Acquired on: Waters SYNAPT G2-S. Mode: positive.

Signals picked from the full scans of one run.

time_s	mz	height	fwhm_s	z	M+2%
830	485.302	9.0e3	283	-	-
830	85.102	7.3e3	55	-	-
830	303.305	6.9e3	171	-	-
833	603.533	1.4e5	20	1	-
833	643.527	1.3e5	17	1	-
833	659.495	7.8e4	32	1	20
833	339.289	6.5e4	70	1	-
833	703.546	2.5e4	58	1	-
833	693.564	2.3e4	67	1	-
833	698.592	2.3e4	64	1	-
833	425.327	2.3e4	104	1	-
833	469.330	1.7e4	55	1	-
833	709.537	1.5e4	67	1	-
833	653.572	9.3e3	67	-	-
833	469.352	8.4e3	101	-	-
833	638.571	7.4e3	32	-	-
833	621.444	6.7e3	244	-	-
836	282.279	5.1e4	183	1	-
836	566.554	3.3e4	14	1	-
836	588.535	2.7e4	20	-	-
836	283.263	2.5e4	148	1	-
836	604.505	1.5e4	67	-	-
836	300.290	1.1e4	177	-	-
836	366.373	8.4e3	75	-	-
836	724.607	7.5e3	70	-	-
839	640.587	2.1e4	46	1	-
839	605.513	1.6e4	67	1	-
839	745.540	8.7e3	73	1	-
839	564.644	8.2e3	35	-	-
839	729.565	7.5e3	72	1	-
844	666.603	2.9e4	46	1	-
844	495.266	2.4e4	66	1	-
847	522.597	1.1e5	46	1	7
847	733.533	2.1e4	104	1	26
847	692.618	1.9e4	49	1	-
847	795.630	1.9e4	61	-	-
847	717.562	1.7e4	76	1	-
847	633.506	1.4e4	20	1	-
847	712.608	1.4e4	73	1	-
847	309.279	1.4e4	130	-	-
